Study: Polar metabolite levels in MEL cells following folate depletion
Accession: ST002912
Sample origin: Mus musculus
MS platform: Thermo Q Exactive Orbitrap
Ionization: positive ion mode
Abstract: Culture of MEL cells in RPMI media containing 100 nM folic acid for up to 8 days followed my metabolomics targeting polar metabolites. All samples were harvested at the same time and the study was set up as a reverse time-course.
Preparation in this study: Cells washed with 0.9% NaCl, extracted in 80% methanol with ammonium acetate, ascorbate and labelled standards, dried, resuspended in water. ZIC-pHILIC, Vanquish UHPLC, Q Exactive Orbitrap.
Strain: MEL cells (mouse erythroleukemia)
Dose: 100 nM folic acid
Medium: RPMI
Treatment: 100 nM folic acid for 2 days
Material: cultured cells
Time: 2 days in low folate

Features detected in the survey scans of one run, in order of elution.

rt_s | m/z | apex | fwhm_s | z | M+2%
741 | 364.202 | 2.6e5 | 15 | 2 | -
741 | 507.961 | 1.2e5 | 15 | 1 | -
742 | 505.960 | 9.0e5 | 15 | - | -
742 | 521.938 | 4.2e5 | 15 | 1 | 3
742 | 505.974 | 2.2e5 | 15 | - | -
742 | 230.990 | 2.1e5 | 16 | - | -
742 | 112.051 | 1.7e5 | 21 | - | -
742 | 522.987 | 1.4e5 | 14 | 1 | -
742 | 713.964 | 1.1e5 | 9 | - | -
742 | 562.965 | 1.0e5 | 14 | - | -
742 | 112.049 | 8.4e4 | 19 | - | -
742 | 697.987 | 7.7e4 | 9 | - | -
743 | 353.003 | 6.7e5 | 14 | 1 | 4
743 | 371.013 | 6.6e5 | 15 | 1 | 2
743 | 404.025 | 4.0e5 | 19 | - | -
744 | 214.647 | 2.1e5 | 26 | 2 | -
744 | 384.077 | 7.3e4 | 17 | - | -
745 | 464.081 | 1.5e5 | 14 | 1 | -
749 | 606.084 | 5.9e5 | 19 | 1 | -
754 | 744.862 | 1.0e5 | 19 | - | -
756 | 185.128 | 2.7e5 | 21 | 2 | -
756 | 233.914 | 1.2e5 | 73 | - | -
756 | 236.998 | 1.2e5 | 33 | - | -
756 | 819.146 | 7.1e4 | 12 | - | -
758 | 133.097 | 7.7e5 | 16 | - | -
758 | 202.647 | 3.2e5 | 16 | - | -
758 | 115.086 | 2.3e5 | 16 | - | -
758 | 744.680 | 1.2e5 | 16 | - | -
758 | 404.286 | 1.2e5 | 19 | - | -
758 | 744.952 | 1.1e5 | 12 | - | -
758 | 744.588 | 8.7e4 | 33 | - | -
758 | 330.072 | 6.8e4 | 35 | - | -
761 | 235.913 | 1.1e5 | 65 | - | -
763 | 407.985 | 2.5e5 | 26 | 1 | -
763 | 230.042 | 1.0e5 | 26 | - | -
764 | 424.102 | 1.5e5 | 12 | 1 | -
765 | 146.980 | 8.3e5 | 268 | - | -
765 | 179.128 | 3.7e5 | 28 | 2 | -
765 | 412.940 | 2.6e5 | 22 | - | -
765 | 274.971 | 1.6e5 | 25 | - | -
765 | 97.028 | 1.3e5 | 29 | - | -
765 | 213.015 | 1.2e5 | 30 | - | -
768 | 146.165 | 2.5e5 | 26 | - | -
768 | 189.134 | 2.1e5 | 19 | - | -
768 | 744.771 | 1.1e5 | 23 | - | -
768 | 453.955 | 1.1e5 | 19 | - | -
768 | 234.077 | 8.9e4 | 116 | - | -
768 | 247.165 | 8.5e4 | 181 | - | -
768 | 434.923 | 7.4e4 | 20 | - | -
772 | 144.102 | 5.8e5 | 20 | 1 | -
772 | 162.132 | 2.5e5 | 20 | - | -
777 | 340.062 | 6.3e5 | 14 | 1 | 10
777 | 526.997 | 3.1e5 | 14 | 1 | 4
777 | 328.057 | 1.5e5 | 13 | 1 | -
779 | 243.157 | 3.4e5 | 24 | 2 | -
779 | 583.926 | 1.6e5 | 20 | - | -
779 | 988.642 | 1.4e5 | 12 | - | -
779 | 988.526 | 9.3e4 | 17 | - | -
779 | 151.096 | 9.1e4 | 235 | - | -
780 | 547.965 | 1.1e5 | 15 | - | -
782 | 561.944 | 7.5e5 | 16 | - | -
782 | 545.965 | 4.6e5 | 16 | - | -
782 | 586.993 | 1.7e5 | 17 | 1 | -
782 | 152.057 | 1.3e5 | 26 | - | -
782 | 562.993 | 1.2e5 | 17 | - | -
782 | 127.061 | 1.2e5 | 35 | - | -
782 | 442.085 | 1.1e5 | 15 | - | -
783 | 563.977 | 4.1e5 | 17 | 1 | 14
785 | 372.035 | 3.3e5 | 14 | 1 | -
785 | 545.981 | 2.6e5 | 15 | - | -
785 | 546.966 | 1.4e5 | 16 | - | -
785 | 988.703 | 1.4e5 | 22 | - | -
785 | 257.153 | 1.1e5 | 7 | - | -
785 | 988.821 | 9.5e4 | 10 | - | -
785 | 562.947 | 7.9e4 | 16 | - | -
786 | 444.031 | 4.1e5 | 18 | 1 | -
786 | 598.067 | 4.1e5 | 14 | 1 | -
786 | 603.023 | 9.7e4 | 14 | - | -
786 | 405.009 | 3.9e5 | 14 | 1 | 2
786 | 422.035 | 1.3e5 | 16 | - | -
788 | 364.065 | 9.1e4 | 21 | - | -
788 | 581.041 | 7.0e4 | 10 | - | -
791 | 709.801 | 7.3e4 | 9 | - | -
795 | 477.062 | 5.3e5 | 12 | - | -
795 | 714.976 | 4.7e5 | 39 | - | -
795 | 715.226 | 1.1e5 | 18 | - | -
795 | 659.900 | 9.8e4 | 19 | - | -
795 | 714.308 | 9.0e4 | 12 | - | -
795 | 659.670 | 8.2e4 | 12 | - | -
796 | 857.469 | 1.7e5 | 39 | - | -
796 | 857.368 | 1.6e5 | 36 | - | -
796 | 499.045 | 1.1e5 | 13 | 1 | -
796 | 493.026 | 8.6e4 | 12 | - | -
796 | 217.191 | 7.6e4 | 120 | - | -
796 | 660.055 | 7.2e4 | 10 | - | -
798 | 714.475 | 5.4e5 | 39 | 3 | -
798 | 290.123 | 3.0e5 | 70 | - | -
798 | 659.824 | 1.2e5 | 10 | - | -
798 | 272.112 | 1.1e5 | 71 | - | -
798 | 478.066 | 8.6e4 | 12 | - | -
798 | 952.630 | 6.9e4 | 15 | - | -
799 | 715.059 | 2.7e5 | 37 | - | -
799 | 857.569 | 1.5e5 | 37 | - | -
799 | 857.269 | 1.3e5 | 18 | - | -
799 | 247.093 | 1.1e5 | 65 | - | -
799 | 713.388 | 7.5e4 | 6 | - | -
801 | 659.671 | 1.3e5 | 6 | - | -
801 | 857.669 | 1.3e5 | 16 | - | -
801 | 780.063 | 9.8e4 | 13 | - | -
802 | 779.517 | 4.8e5 | 39 | - | -
802 | 779.608 | 4.8e5 | 51 | - | -
802 | 779.700 | 4.4e5 | 40 | - | -
802 | 779.882 | 2.3e5 | 45 | - | -
802 | 715.142 | 1.9e5 | 33 | - | -
802 | 779.243 | 1.3e5 | 13 | - | -
802 | 952.519 | 8.7e4 | 24 | - | -
804 | 714.558 | 7.9e5 | 42 | 3 | -
804 | 779.791 | 2.9e5 | 36 | - | -
804 | 256.100 | 8.7e4 | 39 | - | -
804 | 780.154 | 8.1e4 | 6 | - | -
804 | 714.308 | 7.6e4 | 10 | - | -
805 | 659.747 | 1.3e5 | 16 | - | -
810 | 779.335 | 2.7e5 | 37 | - | -
813 | 255.097 | 7.0e5 | 39 | - | -
813 | 779.426 | 4.2e5 | 48 | - | -
813 | 779.973 | 1.5e5 | 34 | - | -
813 | 171.185 | 1.1e5 | 73 | - | -
813 | 793.646 | 8.2e4 | 6 | - | -
813 | 780.065 | 6.9e4 | 9 | - | -
814 | 991.805 | 1.5e5 | 7 | - | -
814 | 835.206 | 1.1e5 | 13 | - | -
814 | 216.631 | 1.0e5 | 25 | - | -
816 | 793.543 | 1.2e5 | 4 | - | -
817 | 714.391 | 2.9e5 | 39 | - | -
817 | 881.714 | 1.3e5 | 6 | - | -
817 | 857.669 | 9.7e4 | 7 | - | -
817 | 539.993 | 7.0e4 | 16 | - | -
819 | 991.739 | 1.3e5 | 7 | - | -
819 | 793.394 | 1.2e5 | 7 | - | -
820 | 857.268 | 1.9e5 | 6 | - | -
820 | 933.287 | 1.8e5 | 16 | - | -
820 | 991.553 | 1.5e5 | 12 | - | -
820 | 755.805 | 1.3e5 | 6 | - | -
820 | 991.866 | 1.2e5 | 19 | - | -
820 | 933.581 | 1.2e5 | 7 | - | -
822 | 247.184 | 3.5e5 | 19 | - | -
822 | 933.404 | 2.4e5 | 13 | - | -
822 | 991.491 | 1.8e5 | 4 | - | -
822 | 991.615 | 1.5e5 | 7 | - | -
822 | 659.670 | 9.7e4 | 7 | - | -
823 | 991.678 | 1.8e5 | 10 | - | -
823 | 933.642 | 1.8e5 | 9 | - | -
823 | 835.309 | 1.3e5 | 7 | - | -
823 | 991.929 | 1.0e5 | 10 | - | -
823 | 659.747 | 8.5e4 | 12 | - | -
823 | 835.100 | 7.3e4 | 10 | - | -
825 | 130.086 | 7.3e5 | 18 | - | -
825 | 933.698 | 1.8e5 | 7 | - | -
825 | 881.546 | 1.5e5 | 12 | - | -
825 | 793.745 | 1.2e5 | 6 | - | -
825 | 137.116 | 7.1e4 | 16 | - | -
825 | 185.184 | 6.9e4 | 42 | - | -
826 | 128.070 | 1.3e5 | 27 | - | -
828 | 835.153 | 1.6e5 | 7 | - | -
828 | 793.645 | 1.2e5 | 18 | - | -
828 | 933.228 | 1.1e5 | 7 | - | -
828 | 84.081 | 8.4e4 | 24 | - | -
828 | 991.804 | 8.2e4 | 13 | - | -
828 | 90.094 | 7.7e4 | 21 | - | -
829 | 212.212 | 2.9e5 | 218 | - | -
829 | 933.464 | 2.7e5 | 6 | - | -
829 | 933.287 | 2.5e5 | 6 | - | -
829 | 154.123 | 2.4e5 | 19 | - | -
829 | 933.521 | 1.9e5 | 19 | - | -
829 | 933.346 | 1.4e5 | 12 | - | -
829 | 149.013 | 1.2e5 | 71 | - | -
829 | 289.248 | 1.0e5 | 175 | - | -
829 | 156.149 | 9.3e4 | 334 | - | -
829 | 129.138 | 9.1e4 | 43 | - | -
831 | 835.205 | 9.6e4 | 9 | - | -
831 | 145.985 | 8.8e4 | 191 | - | -
832 | 793.443 | 1.8e5 | 10 | - | -
834 | 140.126 | 1.4e5 | 327 | - | -
835 | 881.493 | 1.1e5 | 12 | - | -
837 | 197.017 | 7.2e4 | 90 | - | -
838 | 659.748 | 8.0e4 | 9 | - | -
840 | 933.345 | 1.1e5 | 13 | - | -
840 | 857.668 | 7.6e4 | 16 | - | -
841 | 154.044 | 3.2e5 | 533 | - | -
841 | 881.714 | 9.6e4 | 7 | - | -
841 | 779.974 | 9.4e4 | 10 | - | -
843 | 881.661 | 1.0e5 | 18 | - | -
843 | 145.170 | 9.4e4 | 58 | - | -
846 | 70.065 | 2.1e5 | 6 | - | -
846 | 933.463 | 1.2e5 | 7 | - | -
846 | 175.180 | 9.5e4 | 6 | - | -
846 | 100.112 | 7.3e4 | 81 | - | -
847 | 779.335 | 1.8e5 | 13 | - | -
847 | 144.138 | 1.2e5 | 337 | - | -
849 | 184.181 | 5.9e5 | 329 | - | -
